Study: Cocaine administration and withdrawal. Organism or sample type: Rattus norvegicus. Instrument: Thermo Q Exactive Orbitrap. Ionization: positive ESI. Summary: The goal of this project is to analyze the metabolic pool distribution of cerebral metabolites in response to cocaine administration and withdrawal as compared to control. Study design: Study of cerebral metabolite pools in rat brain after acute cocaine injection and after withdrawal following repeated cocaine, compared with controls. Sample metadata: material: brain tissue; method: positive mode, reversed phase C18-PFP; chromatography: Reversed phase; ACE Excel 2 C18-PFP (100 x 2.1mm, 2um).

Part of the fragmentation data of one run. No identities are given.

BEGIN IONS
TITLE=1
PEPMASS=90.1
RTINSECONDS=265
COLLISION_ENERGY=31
58.0 3
59.6 3
61.3 41
62.0 58
72.0 100
73.2 7
END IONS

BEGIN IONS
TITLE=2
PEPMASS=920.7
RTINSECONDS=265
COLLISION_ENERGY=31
875.4 60
881.9 39
884.8 43
901.3 45
902.3 46
903.2 40
904.7 100
905.9 65
907.4 42
910.0 44
END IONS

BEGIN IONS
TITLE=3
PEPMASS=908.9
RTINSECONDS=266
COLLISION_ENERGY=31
507.2 9
542.3 9
572.8 6
790.9 26
827.3 23
841.6 10
859.1 25
864.4 15
865.0 100
889.8 16
END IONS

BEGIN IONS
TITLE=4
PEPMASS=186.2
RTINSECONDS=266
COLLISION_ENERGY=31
110.1 100
111.1 11
140.1 10
153.0 11
154.0 13
157.2 15
158.1 20
167.1 68
168.1 30
169.0 29
END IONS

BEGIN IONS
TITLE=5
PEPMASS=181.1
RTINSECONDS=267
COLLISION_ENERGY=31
132.2 4
133.1 59
134.1 100
135.1 23
149.0 15
161.0 2
162.0 4
163.1 6
END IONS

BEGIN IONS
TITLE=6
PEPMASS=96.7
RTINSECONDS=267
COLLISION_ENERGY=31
55.1 100
57.3 10
67.1 13
67.9 4
69.2 70
79.1 33
82.2 4
END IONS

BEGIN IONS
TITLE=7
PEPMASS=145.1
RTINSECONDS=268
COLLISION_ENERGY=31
85.1 100
86.2 6
99.1 2
103.1 5
127.1 47
END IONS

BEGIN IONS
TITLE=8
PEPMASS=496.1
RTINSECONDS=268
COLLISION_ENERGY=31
221.1 34
285.5 34
300.1 44
314.7 37
329.1 52
339.8 39
350.7 33
361.6 34
372.8 44
483.1 100
END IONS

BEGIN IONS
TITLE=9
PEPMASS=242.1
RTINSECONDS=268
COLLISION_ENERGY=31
225.1 100
END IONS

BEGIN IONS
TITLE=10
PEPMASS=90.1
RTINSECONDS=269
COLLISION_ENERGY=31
57.1 6
61.1 23
61.9 74
72.1 100
73.1 4
90.3 2
END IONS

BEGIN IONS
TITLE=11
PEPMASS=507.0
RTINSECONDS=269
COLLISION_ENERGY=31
221.2 46
270.8 33
285.4 38
300.3 58
317.5 31
329.5 36
339.5 36
361.6 31
372.6 55
494.0 100
END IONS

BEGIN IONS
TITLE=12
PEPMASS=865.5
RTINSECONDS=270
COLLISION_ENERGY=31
542.4 27
707.3 18
777.6 25
783.0 20
784.1 19
820.3 38
821.5 100
822.3 20
843.0 17
846.5 24
END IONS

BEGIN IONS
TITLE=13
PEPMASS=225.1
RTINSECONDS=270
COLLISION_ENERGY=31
119.2 5
133.1 100
134.1 9
161.2 42
162.2 5
165.1 10
174.1 18
189.1 5
207.1 53
208.2 6
END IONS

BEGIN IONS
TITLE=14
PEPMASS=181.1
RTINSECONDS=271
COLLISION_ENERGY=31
132.1 3
133.2 63
134.1 100
135.1 24
136.1 2
149.0 5
162.1 3
163.0 4
END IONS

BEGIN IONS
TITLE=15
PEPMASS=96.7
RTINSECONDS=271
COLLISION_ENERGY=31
55.1 79
68.4 17
69.2 100
79.2 21
END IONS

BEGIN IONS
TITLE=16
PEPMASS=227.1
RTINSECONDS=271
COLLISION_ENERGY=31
120.1 7
133.2 81
134.2 97
161.2 29
162.2 51
166.1 12
174.1 13
175.1 27
208.1 69
209.1 100
END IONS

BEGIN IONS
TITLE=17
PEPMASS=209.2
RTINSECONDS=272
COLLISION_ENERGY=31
133.2 14
134.1 100
135.1 28
END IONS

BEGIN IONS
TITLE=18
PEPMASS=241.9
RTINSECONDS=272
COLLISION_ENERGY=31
225.1 100
END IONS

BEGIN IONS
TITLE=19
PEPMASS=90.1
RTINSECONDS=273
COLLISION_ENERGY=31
56.9 4
58.2 5
61.0 10
61.9 84
72.1 100
73.1 4
90.1 4
END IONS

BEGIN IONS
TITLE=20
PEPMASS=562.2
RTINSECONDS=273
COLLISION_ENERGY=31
221.1 98
270.9 92
273.4 89
314.8 96
320.5 90
339.7 100
349.8 84
383.7 81
387.8 82
549.3 90
END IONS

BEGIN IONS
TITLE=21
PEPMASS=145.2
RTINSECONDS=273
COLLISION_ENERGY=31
85.1 100
86.2 4
103.2 3
127.1 30
END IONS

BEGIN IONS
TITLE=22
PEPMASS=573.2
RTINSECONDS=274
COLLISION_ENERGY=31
221.1 78
251.6 82
285.4 87
320.5 77
329.0 79
339.6 81
344.0 100
349.7 78
383.8 80
394.4 76
END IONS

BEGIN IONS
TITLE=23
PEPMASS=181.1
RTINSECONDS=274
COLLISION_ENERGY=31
132.3 5
133.2 62
134.1 100
135.1 21
138.1 2
149.1 18
161.0 2
162.1 5
163.1 7
END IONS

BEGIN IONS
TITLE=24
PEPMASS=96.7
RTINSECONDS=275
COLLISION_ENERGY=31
55.2 100
59.2 5
68.3 6
69.1 80
69.8 3
79.1 43
81.3 9
97.1 11
END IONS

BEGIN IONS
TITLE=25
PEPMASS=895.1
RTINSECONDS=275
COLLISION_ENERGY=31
721.2 31
848.4 34
849.8 27
850.4 61
851.2 67
876.3 35
877.5 55
878.7 37
880.4 29
881.7 100
END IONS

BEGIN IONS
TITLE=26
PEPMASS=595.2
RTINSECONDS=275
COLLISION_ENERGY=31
221.1 89
243.2 80
271.0 71
285.6 91
300.1 96
305.8 80
314.9 90
320.5 89
328.9 100
335.3 72
END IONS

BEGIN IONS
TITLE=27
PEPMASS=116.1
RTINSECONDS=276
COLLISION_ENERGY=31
70.1 100
84.2 4
END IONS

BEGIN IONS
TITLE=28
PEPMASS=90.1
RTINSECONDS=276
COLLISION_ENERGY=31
59.6 3
61.8 81
72.1 100
73.1 7
90.2 3
END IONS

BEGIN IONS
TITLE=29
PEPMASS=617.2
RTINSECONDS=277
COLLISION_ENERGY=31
221.1 70
270.9 73
285.7 66
295.5 86
317.6 61
335.2 72
339.5 75
344.1 94
349.7 69
601.6 100
END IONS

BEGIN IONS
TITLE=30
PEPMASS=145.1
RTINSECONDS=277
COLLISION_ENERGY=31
85.1 100
86.1 6
99.1 2
103.2 5
127.1 46
END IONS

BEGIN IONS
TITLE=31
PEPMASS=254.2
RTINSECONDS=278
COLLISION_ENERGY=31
237.1 100
END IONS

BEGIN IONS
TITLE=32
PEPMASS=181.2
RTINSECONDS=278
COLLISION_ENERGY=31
132.3 5
133.2 60
134.1 100
135.1 23
138.2 2
149.0 20
162.0 3
163.0 8
END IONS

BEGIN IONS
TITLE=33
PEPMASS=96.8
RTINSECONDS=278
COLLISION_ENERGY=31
55.2 48
69.1 100
79.1 18
96.8 23
END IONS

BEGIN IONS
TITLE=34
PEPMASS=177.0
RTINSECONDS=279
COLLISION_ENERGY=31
144.0 2
145.0 10
149.0 100
END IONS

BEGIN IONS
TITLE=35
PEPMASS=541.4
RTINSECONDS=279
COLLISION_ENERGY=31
221.0 65
265.1 50
284.9 45
328.6 71
339.6 51
344.1 58
350.6 74
361.6 50
372.5 100
381.0 51
END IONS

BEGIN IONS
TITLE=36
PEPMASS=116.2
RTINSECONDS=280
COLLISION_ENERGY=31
70.1 100
84.1 4
END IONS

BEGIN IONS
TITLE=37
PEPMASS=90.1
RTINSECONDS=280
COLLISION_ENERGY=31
58.3 2
60.6 13
61.9 63
72.1 100
73.1 3
END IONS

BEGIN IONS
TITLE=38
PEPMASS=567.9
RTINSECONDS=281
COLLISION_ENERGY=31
317.7 91
328.6 82
339.7 67
344.1 73
350.8 71
361.9 82
372.6 100
383.6 64
398.7 61
552.1 81
END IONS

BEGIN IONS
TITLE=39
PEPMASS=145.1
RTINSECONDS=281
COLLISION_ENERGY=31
85.1 100
86.1 7
99.2 3
103.2 4
127.1 43
END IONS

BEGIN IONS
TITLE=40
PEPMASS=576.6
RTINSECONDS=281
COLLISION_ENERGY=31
317.8 77
328.8 100
339.7 83
344.2 58
350.8 63
354.7 73
361.8 66
372.4 84
383.6 56
560.8 65
END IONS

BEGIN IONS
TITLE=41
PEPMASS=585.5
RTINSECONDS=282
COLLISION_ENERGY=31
317.8 81
339.8 82
344.0 85
354.9 100
366.0 67
372.5 96
376.9 66
389.9 65
407.5 62
416.2 61
END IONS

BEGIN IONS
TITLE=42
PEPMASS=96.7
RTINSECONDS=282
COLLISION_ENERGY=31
55.2 100
64.9 6
68.0 6
69.1 78
79.1 77
END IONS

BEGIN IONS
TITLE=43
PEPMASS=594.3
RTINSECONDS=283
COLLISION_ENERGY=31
285.3 69
300.2 100
317.6 63
329.2 83
339.7 81
344.0 69
354.8 74
372.4 81
383.5 67
569.8 62
END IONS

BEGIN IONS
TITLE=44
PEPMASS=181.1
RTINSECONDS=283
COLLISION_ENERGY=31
132.3 5
133.2 58
134.1 100
135.1 23
149.0 14
161.0 2
162.1 4
163.1 5
END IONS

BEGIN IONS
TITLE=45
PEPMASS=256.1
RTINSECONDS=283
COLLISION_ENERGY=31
239.2 100
END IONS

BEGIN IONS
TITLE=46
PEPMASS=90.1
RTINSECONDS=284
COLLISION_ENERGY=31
57.2 2
60.1 3
61.4 25
62.1 54
72.1 100
73.2 4
END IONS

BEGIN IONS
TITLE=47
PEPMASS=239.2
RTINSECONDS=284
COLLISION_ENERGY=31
133.1 21
134.2 3
147.2 100
148.1 17
175.1 99
176.2 18
188.2 7
206.1 3
221.1 22
222.2 6
END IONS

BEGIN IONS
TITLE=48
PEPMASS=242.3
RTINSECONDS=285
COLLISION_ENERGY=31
71.2 18
130.1 100
131.3 7
147.1 14
175.2 11
177.2 3
223.2 8
224.2 6
225.2 36
242.2 9
END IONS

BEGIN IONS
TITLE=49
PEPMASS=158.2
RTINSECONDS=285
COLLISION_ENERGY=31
57.2 3
102.1 100
103.2 5
116.2 5
158.2 3
END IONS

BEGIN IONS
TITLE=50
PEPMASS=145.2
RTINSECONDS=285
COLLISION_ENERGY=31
85.1 100
86.1 7
99.1 3
101.0 2
103.0 5
127.1 48
END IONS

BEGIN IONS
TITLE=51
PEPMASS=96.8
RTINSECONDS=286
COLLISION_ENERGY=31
55.2 100
69.2 57
79.1 36
81.3 6
97.2 17
END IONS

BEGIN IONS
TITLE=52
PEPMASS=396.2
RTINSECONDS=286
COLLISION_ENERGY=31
153.1 100
212.1 23
264.7 65
321.1 22
350.1 52
351.1 23
363.0 27
377.2 42
378.2 20
379.3 37
END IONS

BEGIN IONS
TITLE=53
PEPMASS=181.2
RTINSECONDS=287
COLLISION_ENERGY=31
132.3 4
133.2 60
134.1 100
135.1 26
136.2 3
149.0 15
160.9 2
162.0 4
163.1 5
END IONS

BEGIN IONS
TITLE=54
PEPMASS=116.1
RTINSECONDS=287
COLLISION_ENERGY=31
70.1 100
84.1 5
END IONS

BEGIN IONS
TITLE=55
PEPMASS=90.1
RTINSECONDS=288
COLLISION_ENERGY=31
57.2 3
58.4 6
60.6 3
61.8 80
72.0 100
73.1 7
90.1 3
END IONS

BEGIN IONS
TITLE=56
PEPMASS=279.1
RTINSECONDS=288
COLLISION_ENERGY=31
201.1 100
202.1 11
204.8 2
219.1 4
221.3 3
279.1 9
END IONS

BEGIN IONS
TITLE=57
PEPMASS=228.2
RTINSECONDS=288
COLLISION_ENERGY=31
95.1 4
97.2 3
109.2 4
133.2 3
151.2 3
175.2 58
193.2 100
209.1 33
210.2 45
211.1 72
END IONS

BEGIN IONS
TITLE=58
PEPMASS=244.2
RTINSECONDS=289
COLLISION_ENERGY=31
226.2 100
END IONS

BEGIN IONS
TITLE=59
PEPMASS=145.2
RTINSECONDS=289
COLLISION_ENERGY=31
85.1 100
86.1 6
99.1 3
103.1 5
127.1 47
END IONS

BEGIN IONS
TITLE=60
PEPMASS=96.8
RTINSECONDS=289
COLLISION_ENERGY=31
55.1 100
69.1 53
79.2 69
END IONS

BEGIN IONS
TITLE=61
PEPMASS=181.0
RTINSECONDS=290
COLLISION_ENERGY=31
132.3 5
133.2 62
134.1 100
135.1 19
149.0 12
162.0 4
163.1 7
END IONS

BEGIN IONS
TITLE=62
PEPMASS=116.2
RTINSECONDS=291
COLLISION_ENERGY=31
70.1 100
84.1 5
116.1 3
END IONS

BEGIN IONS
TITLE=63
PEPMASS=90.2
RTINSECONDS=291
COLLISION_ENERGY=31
61.1 18
61.9 63
72.0 100
73.2 4
90.3 3
END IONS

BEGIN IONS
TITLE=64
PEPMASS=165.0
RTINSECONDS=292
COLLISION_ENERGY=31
118.0 2
132.0 15
133.0 100
134.0 6
END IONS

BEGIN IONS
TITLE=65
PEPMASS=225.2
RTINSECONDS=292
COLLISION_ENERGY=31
83.2 3
100.1 100
109.1 4
123.1 3
133.1 7
143.1 8
165.0 3
197.0 8
207.1 9
210.2 4
END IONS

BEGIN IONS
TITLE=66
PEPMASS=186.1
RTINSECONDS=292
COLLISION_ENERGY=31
110.1 96
111.1 12
126.1 13
149.2 35
153.1 11
154.0 10
157.2 15
167.0 100
168.1 29
169.0 28
END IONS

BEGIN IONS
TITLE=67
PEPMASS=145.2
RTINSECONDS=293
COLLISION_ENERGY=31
85.1 100
86.1 6
99.2 3
103.2 4
127.0 49
END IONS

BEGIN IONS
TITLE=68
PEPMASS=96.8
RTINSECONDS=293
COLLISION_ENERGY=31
55.2 100
69.1 68
79.1 56
END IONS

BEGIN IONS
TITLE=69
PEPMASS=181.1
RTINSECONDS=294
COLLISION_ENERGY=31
132.3 5
133.2 71
134.1 100
135.1 22
138.1 2
149.1 10
152.1 2
160.9 3
162.0 5
163.1 7
END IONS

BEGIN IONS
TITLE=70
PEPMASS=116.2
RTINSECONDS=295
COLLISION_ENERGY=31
70.1 100
84.1 5
END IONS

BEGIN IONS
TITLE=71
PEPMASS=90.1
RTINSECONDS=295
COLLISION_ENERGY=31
57.2 2
60.2 3
61.8 75
72.1 100
73.1 7
END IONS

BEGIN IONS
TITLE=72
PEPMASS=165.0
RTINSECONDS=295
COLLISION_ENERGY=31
118.0 2
132.0 10
133.0 100
134.0 4
END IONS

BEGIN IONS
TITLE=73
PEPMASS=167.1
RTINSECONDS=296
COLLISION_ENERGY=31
107.2 3
120.1 66
121.1 13
123.1 4
125.2 3
134.9 100
139.2 4
148.0 3
149.1 13
152.8 4
END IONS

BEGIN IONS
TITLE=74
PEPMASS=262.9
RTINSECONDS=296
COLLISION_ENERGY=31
217.2 6
219.0 8
230.0 100
231.0 26
234.2 6
244.1 14
245.1 21
247.9 34
249.0 7
263.1 6
END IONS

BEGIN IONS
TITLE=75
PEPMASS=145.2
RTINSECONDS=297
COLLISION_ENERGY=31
85.1 100
86.2 5
99.2 3
103.1 6
127.0 48
END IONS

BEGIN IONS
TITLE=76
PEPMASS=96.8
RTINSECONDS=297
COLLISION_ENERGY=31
55.1 94
67.2 4
68.1 26
69.1 100
79.2 29
97.1 23
END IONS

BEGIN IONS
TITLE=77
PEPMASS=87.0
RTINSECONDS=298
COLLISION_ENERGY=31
55.1 16
57.2 2
69.1 100
END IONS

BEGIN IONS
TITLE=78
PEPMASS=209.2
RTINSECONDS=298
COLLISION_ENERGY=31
167.1 2
194.2 100
195.1 13
209.2 70
END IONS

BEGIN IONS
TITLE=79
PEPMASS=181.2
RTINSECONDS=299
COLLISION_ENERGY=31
109.1 2
110.2 3
132.3 5
133.2 64
134.1 100
135.1 27
136.1 3
149.0 8
162.1 6
163.1 6
END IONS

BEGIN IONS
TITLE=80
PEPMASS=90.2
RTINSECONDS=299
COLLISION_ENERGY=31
61.0 24
62.0 58
72.0 100
73.1 11
90.3 3
END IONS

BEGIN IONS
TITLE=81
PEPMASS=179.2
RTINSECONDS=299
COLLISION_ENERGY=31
81.2 18
83.1 10
95.1 65
105.1 19
109.1 100
119.1 35
123.0 32
133.1 12
135.1 19
161.1 31
END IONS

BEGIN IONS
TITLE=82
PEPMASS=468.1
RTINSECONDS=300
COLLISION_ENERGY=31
383.3 19
392.0 9
393.2 27
394.3 8
407.2 6
435.2 10
449.2 17
450.5 39
451.2 100
458.7 7
END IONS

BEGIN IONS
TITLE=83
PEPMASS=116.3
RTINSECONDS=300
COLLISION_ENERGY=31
70.1 100
84.0 4
END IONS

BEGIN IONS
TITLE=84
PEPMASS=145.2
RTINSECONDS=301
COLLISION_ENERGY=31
85.1 100
86.1 6
99.1 3
103.2 5
127.1 48
END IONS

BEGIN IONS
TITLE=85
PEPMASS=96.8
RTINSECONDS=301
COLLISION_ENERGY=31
55.1 100
63.4 6
68.1 22
69.2 89
79.1 66
80.2 18
END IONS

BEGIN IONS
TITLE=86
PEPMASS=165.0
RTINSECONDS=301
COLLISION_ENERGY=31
132.1 8
133.0 100
134.0 2
END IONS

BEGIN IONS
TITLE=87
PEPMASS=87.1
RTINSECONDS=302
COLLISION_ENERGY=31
55.1 63
57.2 8
69.2 100
END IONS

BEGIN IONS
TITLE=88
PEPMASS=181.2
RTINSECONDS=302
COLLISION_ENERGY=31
132.3 5
133.2 63
134.1 100
135.1 28
136.1 2
149.0 9
161.0 2
162.0 4
163.1 6
END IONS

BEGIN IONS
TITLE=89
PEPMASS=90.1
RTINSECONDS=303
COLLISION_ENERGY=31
57.2 4
58.3 4
59.9 4
60.7 8
61.6 32
62.2 48
72.1 100
END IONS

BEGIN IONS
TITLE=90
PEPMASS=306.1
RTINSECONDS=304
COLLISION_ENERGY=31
145.0 9
249.0 8
259.2 7
271.1 100
273.1 18
275.1 7
277.1 9
287.1 32
288.3 35
289.0 96
END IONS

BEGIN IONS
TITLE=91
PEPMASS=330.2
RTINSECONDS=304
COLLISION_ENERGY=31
295.1 100
311.2 3
312.3 5
313.2 4
330.4 2
END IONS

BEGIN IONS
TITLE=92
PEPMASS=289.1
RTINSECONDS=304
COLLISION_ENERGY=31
118.2 9
144.2 11
145.1 14
243.1 13
245.2 8
256.9 19
261.2 6
270.2 100
271.2 45
274.9 7
END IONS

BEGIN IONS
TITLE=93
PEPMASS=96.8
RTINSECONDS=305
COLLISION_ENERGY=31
55.2 90
69.2 100
79.1 36
96.9 9
END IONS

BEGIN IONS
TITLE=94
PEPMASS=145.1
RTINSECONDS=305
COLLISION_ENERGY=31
73.1 15
85.2 100
86.2 9
98.1 17
99.1 10
101.0 17
102.1 6
103.1 7
126.3 7
127.1 58
END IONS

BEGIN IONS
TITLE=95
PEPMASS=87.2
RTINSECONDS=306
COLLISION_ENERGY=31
55.2 100
57.2 11
69.1 86
END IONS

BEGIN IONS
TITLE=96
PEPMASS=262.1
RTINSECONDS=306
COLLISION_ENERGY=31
215.1 45
217.1 26
219.2 37
229.1 62
230.0 58
233.1 92
243.1 100
244.1 43
245.0 26
262.2 44
END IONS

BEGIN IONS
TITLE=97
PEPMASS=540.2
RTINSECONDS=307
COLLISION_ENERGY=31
471.3 12
481.2 22
493.0 14
505.6 14
507.3 27
508.4 19
509.5 15
511.3 14
521.5 39
523.0 100
END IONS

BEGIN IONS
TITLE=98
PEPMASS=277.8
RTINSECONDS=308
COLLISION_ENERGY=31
201.1 59
219.1 52
221.3 12
231.2 13
235.1 45
241.2 43
245.1 24
249.1 11
259.1 100
260.1 35
END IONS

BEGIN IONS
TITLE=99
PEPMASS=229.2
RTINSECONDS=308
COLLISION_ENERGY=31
109.1 4
154.2 17
155.1 100
172.5 3
173.1 7
END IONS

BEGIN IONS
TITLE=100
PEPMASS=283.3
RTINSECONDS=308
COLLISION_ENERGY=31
251.2 100
252.2 7
END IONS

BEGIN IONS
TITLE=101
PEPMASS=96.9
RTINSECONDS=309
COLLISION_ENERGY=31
55.1 91
67.2 5
68.3 28
69.1 100
79.2 16
END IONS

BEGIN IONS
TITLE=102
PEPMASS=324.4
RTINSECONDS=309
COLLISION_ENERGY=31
100.1 36
113.1 10
221.2 13
244.3 7
280.2 9
287.3 19
288.4 21
305.3 26
306.3 100
307.3 15
END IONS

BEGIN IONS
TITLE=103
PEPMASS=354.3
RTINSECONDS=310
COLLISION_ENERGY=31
103.1 71
174.9 100
336.7 29
END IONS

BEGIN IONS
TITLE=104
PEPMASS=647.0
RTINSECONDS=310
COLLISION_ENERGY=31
323.2 66
324.4 60
349.2 17
492.5 100
590.7 34
614.4 17
615.3 19
627.6 28
629.5 16
646.8 25
END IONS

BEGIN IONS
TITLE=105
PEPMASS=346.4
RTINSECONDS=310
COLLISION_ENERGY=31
241.2 20
242.2 27
297.1 64
301.3 10
313.0 13
315.0 21
327.3 42
328.4 41
329.2 100
346.3 13
END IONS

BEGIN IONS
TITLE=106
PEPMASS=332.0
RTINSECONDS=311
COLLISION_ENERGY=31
297.2 100
299.0 3
313.1 5
314.2 3
315.1 4
END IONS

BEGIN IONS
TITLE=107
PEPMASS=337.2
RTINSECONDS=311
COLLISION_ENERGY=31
197.1 15
263.2 66
277.3 15
291.1 18
301.0 14
305.0 52
318.5 26
319.2 100
320.2 13
337.1 12
END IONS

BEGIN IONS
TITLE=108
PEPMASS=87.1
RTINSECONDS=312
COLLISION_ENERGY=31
55.1 100
57.2 7
69.2 92
END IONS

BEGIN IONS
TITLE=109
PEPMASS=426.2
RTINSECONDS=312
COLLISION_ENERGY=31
355.3 20
373.2 100
390.9 15
END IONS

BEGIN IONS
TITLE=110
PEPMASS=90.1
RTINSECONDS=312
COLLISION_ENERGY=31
61.4 27
62.0 44
72.1 100
73.2 8
END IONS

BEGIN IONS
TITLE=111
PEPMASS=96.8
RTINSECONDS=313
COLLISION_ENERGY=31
55.2 100
69.2 40
72.7 19
79.3 9
END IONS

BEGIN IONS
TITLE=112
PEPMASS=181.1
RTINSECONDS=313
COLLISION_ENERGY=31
116.1 12
132.3 5
133.2 62
134.1 100
135.1 22
149.1 4
161.0 2
162.0 5
163.1 8
END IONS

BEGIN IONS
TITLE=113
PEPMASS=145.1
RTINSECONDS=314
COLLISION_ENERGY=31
85.1 100
86.1 7
99.1 2
103.1 5
127.0 45
END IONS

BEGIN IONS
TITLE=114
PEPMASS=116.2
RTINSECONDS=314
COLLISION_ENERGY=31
70.1 100
84.1 2
END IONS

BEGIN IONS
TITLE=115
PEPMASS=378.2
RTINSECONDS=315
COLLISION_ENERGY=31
145.0 32
216.7 17
288.3 5
289.0 37
360.4 18
361.0 100
END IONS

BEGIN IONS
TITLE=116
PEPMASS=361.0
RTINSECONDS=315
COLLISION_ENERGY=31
253.5 26
269.2 24
315.4 35
316.7 36
329.5 48
332.9 25
342.2 50
343.2 86
344.2 50
361.3 100
END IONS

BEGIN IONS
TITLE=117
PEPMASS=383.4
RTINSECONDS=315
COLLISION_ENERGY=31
146.0 25
155.3 22
219.9 23
293.1 44
299.4 20
310.6 54
327.1 46
332.4 22
365.1 49
383.4 100
END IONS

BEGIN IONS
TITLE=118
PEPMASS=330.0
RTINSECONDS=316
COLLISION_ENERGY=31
273.0 68
284.5 100
285.5 53
287.2 57
299.0 47
301.1 49
311.2 86
313.4 40
323.7 46
330.3 93
END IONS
